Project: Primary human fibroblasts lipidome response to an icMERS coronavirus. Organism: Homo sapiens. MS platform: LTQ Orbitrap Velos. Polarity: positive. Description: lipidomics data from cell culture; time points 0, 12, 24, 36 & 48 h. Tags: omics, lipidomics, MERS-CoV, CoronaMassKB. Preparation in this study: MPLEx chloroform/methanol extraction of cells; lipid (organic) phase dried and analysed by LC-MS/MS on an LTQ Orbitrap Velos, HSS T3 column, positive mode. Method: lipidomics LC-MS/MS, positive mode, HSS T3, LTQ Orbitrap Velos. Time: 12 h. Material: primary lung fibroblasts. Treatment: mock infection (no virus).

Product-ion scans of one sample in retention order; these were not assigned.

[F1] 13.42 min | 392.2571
{"mz": [374.251,308.199,307.188,306.181],
 "intensity": [100,25,16,4]}

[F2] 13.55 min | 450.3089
{"mz": [392.283,432.245,433.339,391.423,365.124,406.734,405.670,394.223,365.919,141.098,390.234],
 "intensity": [100,23,11,8,6,6,5,5,5,4,4]}

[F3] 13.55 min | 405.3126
{"mz": [170.142,405.312,169.134,155.118],
 "intensity": [100,53,21,5]}

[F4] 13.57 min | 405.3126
{"mz": [170.123,169.104,387.320,348.325,155.160],
 "intensity": [100,22,18,5,4]}

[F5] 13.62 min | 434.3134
{"mz": [417.381,374.294,416.377,171.131,322.339,389.277,323.128,390.964,378.236,321.074,379.254,371.381,349.333,377.290,423.696,140.152,250.260,352.343],
 "intensity": [100,72,61,56,36,34,30,29,27,25,24,22,17,17,17,17,16,15]}

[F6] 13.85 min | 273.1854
{"mz": [255.261,217.197,245.244,231.200,256.256,149.128,215.040,203.230,213.190,147.056,191.171],
 "intensity": [100,33,11,9,9,8,7,7,5,5,4]}

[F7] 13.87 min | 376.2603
{"mz": [358.272,359.335,293.278,302.218,331.326,348.352,299.162,273.069,264.188,319.307,294.231,244.260,98.053,268.239,344.134,360.231,332.164,364.141],
 "intensity": [100,43,29,23,13,10,8,8,7,7,6,6,6,6,6,5,5,5]}

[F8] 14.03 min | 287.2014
{"mz": [269.150,231.143,229.136,217.175,227.189,259.172,243.124,241.224,251.025,161.043,270.185],
 "intensity": [100,25,14,13,13,11,11,9,9,4,4]}

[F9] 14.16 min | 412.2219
{"mz": [355.151,356.159,412.221,313.153],
 "intensity": [100,75,70,20]}

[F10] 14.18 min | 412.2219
{"mz": [356.247,355.214,369.304,313.199,395.393,394.339,357.254],
 "intensity": [100,35,17,9,9,7,7]}

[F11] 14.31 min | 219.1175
{"mz": [91.080,141.082,158.969,201.166,149.178,91.996,163.059,142.159,175.083,77.094,109.149,120.999],
 "intensity": [100,74,44,25,21,9,9,9,7,5,5,4]}

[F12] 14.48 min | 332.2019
{"mz": [314.297,315.249,149.099,287.241,269.264,219.133,135.037,248.184,271.911,150.077,169.121,315.972,273.181,246.172,297.133,232.104,296.182,221.144],
 "intensity": [100,78,40,36,24,22,21,21,21,20,20,19,18,18,18,16,15,15]}

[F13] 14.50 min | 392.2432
{"mz": [308.190,307.185,392.247,374.245,306.182,290.184,207.114],
 "intensity": [100,76,73,31,25,10,5]}

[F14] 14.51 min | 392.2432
{"mz": [374.266,308.193,307.208,290.163,306.262],
 "intensity": [100,44,18,12,7]}

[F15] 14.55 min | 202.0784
{"mz": [202.078,142.159,184.207],
 "intensity": [100,10,1]}

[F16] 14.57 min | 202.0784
{"mz": [184.175,141.027,159.194],
 "intensity": [100,19,15]}

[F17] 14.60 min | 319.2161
{"mz": [263.056,197.035,301.164,137.038,207.028,179.167,149.046,273.199,164.967,302.154],
 "intensity": [100,97,59,28,22,13,11,9,8,7]}

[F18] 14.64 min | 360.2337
{"mz": [342.407,318.837,343.410,344.271,304.284,325.178,314.285,275.141,291.286,166.190,203.042,283.305,234.241,262.260,97.064,297.336,285.321,253.288],
 "intensity": [100,39,36,32,27,20,17,16,13,11,10,9,9,9,7,7,7,7]}

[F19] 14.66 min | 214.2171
{"mz": [158.030,197.220,196.136,143.067,178.124,123.107,186.187,169.167,172.021,157.041,100.069,140.090],
 "intensity": [100,37,36,24,21,21,21,16,8,7,7,5]}

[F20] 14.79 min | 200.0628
{"mz": [200.063,200.202,200.238,199.055,199.112,199.149,200.161,200.101,199.178,200.135,199.998,200.125,200.015,200.023,200.086,200.031],
 "intensity": [100,14,7,2,2,1,1,1,1,1,1,1,1,1,1,1]}

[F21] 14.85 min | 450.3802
{"mz": [433.418,289.229,145.025,217.067],
 "intensity": [100,17,15,5]}

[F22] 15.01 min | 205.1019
{"mz": [135.007,164.032,187.156,200.107,149.074,119.140,147.017,202.095,145.077,161.989,201.096,163.160,109.085,198.145,177.156,144.105,123.040],
 "intensity": [100,45,42,40,34,24,19,16,15,13,11,10,9,7,6,5,4]}

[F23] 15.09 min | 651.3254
{"mz": [566.227,591.416,633.294,607.502,593.469,634.367,339.755,337.215,565.292,612.798,567.198,335.272,559.461,600.890,643.475,642.546,563.463,496.251],
 "intensity": [100,93,80,57,56,55,45,43,36,35,34,34,31,29,28,28,27,26]}

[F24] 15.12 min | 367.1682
{"mz": [349.342,309.080,340.220,348.730,350.375,335.192,176.159,322.255,160.072,307.353,245.271,244.221,311.246,272.201,294.745,251.297,283.169,292.239],
 "intensity": [100,83,30,17,17,13,12,11,10,10,9,9,8,7,7,7,6,5]}

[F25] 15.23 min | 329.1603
{"mz": [98.984,268.264,226.886,187.112,209.096,149.061,311.198,128.954,269.192,245.117,214.134,276.326,281.828,203.111,96.894,187.836,127.106,164.901],
 "intensity": [100,91,43,33,33,12,10,10,10,8,8,5,5,5,5,5,4,4]}

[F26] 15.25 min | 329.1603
{"mz": [273.147,268.268,252.972,269.098,209.144,213.021,311.272,217.075,250.937,244.996,187.083,156.996,259.104,255.204,312.264,185.113,283.217,301.290],
 "intensity": [100,40,37,35,26,26,19,19,13,11,7,6,6,5,5,4,4,4]}

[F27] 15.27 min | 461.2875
{"mz": [443.316,348.290,401.255,349.352,321.318,374.307,444.356,207.209,341.234,399.377,415.413,440.267,385.418,361.863,398.296,405.306,159.191,229.066],
 "intensity": [100,53,40,36,31,25,24,16,16,14,14,11,11,11,11,10,10,9]}

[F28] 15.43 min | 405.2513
{"mz": [303.182,375.253,291.195,321.193],
 "intensity": [100,61,22,10]}

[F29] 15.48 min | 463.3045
{"mz": [454.977,405.366,446.221,445.244,403.138,370.751,404.168,249.270,417.438,427.524,376.336,431.346,350.332,149.085,407.329,221.212],
 "intensity": [100,77,60,45,16,11,11,10,9,9,8,6,6,5,5,4]}

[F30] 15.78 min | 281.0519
{"mz": [263.242,165.187,97.110,235.147,221.213,205.234,167.197,239.161,224.739,155.143,262.326,123.160,207.184],
 "intensity": [100,9,7,7,6,5,5,5,5,4,4,4,4]}

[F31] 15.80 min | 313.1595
{"mz": [295.208,217.070,90.989,235.069,257.150,253.225],
 "intensity": [100,82,20,14,7,6]}

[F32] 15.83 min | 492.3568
{"mz": [405.230,484.089,474.294,475.409,392.859,447.429,407.082,449.490],
 "intensity": [100,22,14,9,7,6,5,4]}

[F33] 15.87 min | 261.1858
{"mz": [177.109,243.107,149.084,163.031,135.047,205.195,187.159,175.135,191.177,217.198,231.120,203.137,107.136,139.044,189.193,201.065,244.088,123.104],
 "intensity": [100,84,50,28,19,14,12,11,11,8,8,8,6,6,4,4,4,4]}

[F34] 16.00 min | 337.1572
{"mz": [319.291,277.277,292.162,223.216,215.126,303.251,109.030,179.168,255.146,149.168,137.072,219.272,320.654,209.199,283.264,279.200,294.121,281.230],
 "intensity": [100,16,14,11,10,10,10,9,8,7,7,7,7,7,6,6,6,6]}

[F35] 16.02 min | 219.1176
{"mz": [201.006,134.974,158.988,177.060,145.054,136.025,216.006,175.073,121.158,140.947,117.014,214.237,107.055,180.974,202.118],
 "intensity": [100,69,53,34,30,29,20,15,14,13,13,12,12,10,5]}

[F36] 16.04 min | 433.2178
{"mz": [193.102,105.034,98.984,115.054],
 "intensity": [100,19,12,10]}

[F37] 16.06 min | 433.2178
{"mz": [415.233,309.196,104.942,193.108,320.886,313.209,424.724,416.458],
 "intensity": [100,36,32,11,9,7,7,4]}

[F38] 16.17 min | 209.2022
{"mz": [191.138,167.057,151.073,137.181,182.127,149.084,168.123,139.033,181.126,95.016,173.007,191.898,99.054,131.078],
 "intensity": [100,19,16,16,15,12,11,9,9,9,5,5,5,4]}

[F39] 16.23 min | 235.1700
{"mz": [217.093,179.142,118.025,165.080,207.243,151.154,137.109,193.120,113.046,175.121,109.093,147.102,167.185,189.139,123.119,199.254,180.074,163.114],
 "intensity": [100,49,44,26,25,20,18,16,11,9,9,9,7,7,6,6,6,4]}

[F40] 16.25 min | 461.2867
{"mz": [443.362,348.412,403.346,341.100,401.313,306.149,335.361,444.426,349.369,339.283,417.302,433.357,389.722,303.061,321.312,442.482,283.177,220.143],
 "intensity": [100,52,31,22,21,20,20,19,19,18,18,16,15,14,13,12,11,11]}

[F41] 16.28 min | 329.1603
{"mz": [187.090,269.154,268.288,252.951,311.204,251.024,273.183,227.243,312.305],
 "intensity": [100,69,32,21,18,14,8,7,6]}

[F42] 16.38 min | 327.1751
{"mz": [207.130,169.094,309.170,250.970,231.156,205.111,267.156,249.153,225.216,175.125,291.213,214.239,133.016],
 "intensity": [100,48,43,41,10,10,9,9,8,7,6,5,5]}

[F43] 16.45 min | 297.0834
{"mz": [279.199,219.101,280.981,261.179,179.037,181.032,193.037,205.134,137.098,151.071,119.022,251.263,109.060,123.032,241.200,140.948,153.102,177.071],
 "intensity": [100,75,60,27,15,14,14,10,8,8,7,6,5,5,5,4,4,4]}

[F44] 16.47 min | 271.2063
{"mz": [253.276,215.140,229.252,256.228,227.204,163.168,201.145,235.291,197.081,145.001,243.274,147.145,211.215,151.111,150.175,225.157,187.145,169.187],
 "intensity": [100,25,23,19,13,13,11,11,9,9,8,8,6,6,5,5,5,5]}

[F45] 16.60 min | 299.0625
{"mz": [270.279,271.283,253.194,95.085,160.189,95.070,120.008,202.771,199.946,282.268],
 "intensity": [100,77,39,34,29,29,27,26,25,23]}

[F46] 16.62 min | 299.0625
{"mz": [281.284,282.943,253.220,263.246,280.320,271.237,270.275,239.239,199.144,221.163,257.240,241.181,183.051,264.322,125.022,215.145,144.028,139.053],
 "intensity": [100,73,22,21,17,14,12,12,10,10,7,7,6,6,6,6,6,5]}

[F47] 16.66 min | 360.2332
{"mz": [342.299,343.249,314.337,315.286,302.282,121.065,237.231,195.833,304.277,303.083,176.092,211.158,275.173,217.259,297.227,278.998,295.261,174.224],
 "intensity": [100,37,28,25,22,11,9,8,7,7,7,7,6,6,6,6,5,5]}

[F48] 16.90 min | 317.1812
{"mz": [117.978,117.009,299.188,119.001,194.013,195.033,300.273,205.181,233.235,121.061,261.234,196.048,106.020,289.360,271.242,255.291],
 "intensity": [100,83,56,25,21,18,10,9,8,8,8,7,7,5,5,5]}

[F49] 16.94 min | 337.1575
{"mz": [337.156,319.264,109.101,123.118,185.785,155.109,114.027,95.085,214.762,172.891,101.020],
 "intensity": [100,4,3,2,2,2,2,2,2,2,2]}

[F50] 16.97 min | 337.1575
{"mz": [319.353,279.218,259.286,293.194,301.148,281.302,179.122,273.325,235.176,227.051,277.234,177.175,267.261],
 "intensity": [100,14,10,8,7,7,6,6,5,5,5,5,5]}

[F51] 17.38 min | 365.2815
{"mz": [347.258,348.234,305.252,323.269,307.283,235.150,291.305,329.389,337.305,319.340,333.247,191.199,309.219,203.092,217.218,173.146,123.007,306.215],
 "intensity": [100,23,19,16,15,15,14,14,12,11,10,9,9,6,6,6,6,6]}

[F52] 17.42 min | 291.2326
{"mz": [273.204,255.219,245.232,274.296,147.095,203.221,231.283],
 "intensity": [100,27,26,7,6,4,4]}

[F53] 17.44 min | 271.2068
{"mz": [253.240,243.196,215.212,229.172,211.181,135.166,239.220,201.207,165.067,225.173,235.155,197.160,151.180],
 "intensity": [100,23,14,8,7,7,6,6,6,5,5,5,4]}

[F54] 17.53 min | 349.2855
{"mz": [331.388,123.107,332.242,151.073,195.117,303.368,235.181,177.156,149.187,133.118,109.140,163.084,233.177,181.183,119.022,179.214,252.161,167.195],
 "intensity": [100,26,26,20,16,16,15,15,14,14,13,11,11,10,10,9,8,8]}

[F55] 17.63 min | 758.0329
{"mz": [184.049,503.218,698.694,429.104,281.020,739.689,673.237,697.579,722.789,731.630,409.356,749.524,387.121,740.391,617.388,438.354,359.253,341.222],
 "intensity": [100,35,31,24,21,15,15,15,11,11,11,10,8,8,7,7,7,7]}

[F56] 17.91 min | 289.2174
{"mz": [271.295,233.208,243.269,228.978,253.234,106.132,191.119,261.315,205.189,149.169,171.148,272.079,219.225,85.059,165.167,163.096,145.113,179.148],
 "intensity": [100,20,17,16,12,11,11,8,8,8,7,7,6,6,6,5,5,5]}

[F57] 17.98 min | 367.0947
{"mz": [349.362,309.118,340.115,307.286,241.224,331.366,223.183,325.381,311.242,350.254,208.265,160.087,339.104,195.177,109.066,283.230,251.274,293.316],
 "intensity": [100,96,43,16,14,13,13,11,10,9,6,6,6,5,5,5,4,4]}

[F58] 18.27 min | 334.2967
{"mz": [131.044,317.371,127.084,215.180,289.209,83.092,202.186,271.225,277.020,211.191,113.039,233.192,262.027,224.005,302.234,183.127,111.047,147.966],
 "intensity": [100,78,23,22,22,17,14,12,12,11,10,10,10,9,9,8,8,8]}

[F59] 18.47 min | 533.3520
{"mz": [515.418,516.446,413.187,473.230,475.229,446.521,488.513,439.455,469.830,383.332,265.840,379.293,470.654,421.382,438.303,193.089,313.271,456.555],
 "intensity": [100,41,41,41,34,26,22,21,20,17,14,13,13,12,12,11,10,9]}

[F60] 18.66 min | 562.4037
{"mz": [545.526,544.354,432.913,517.436,503.381,502.468,243.172,551.797,468.060,527.570,499.567,505.412,474.238,553.865,299.252,504.542,497.180,528.398],
 "intensity": [100,85,36,33,28,28,25,25,25,25,22,21,21,20,19,18,16,15]}
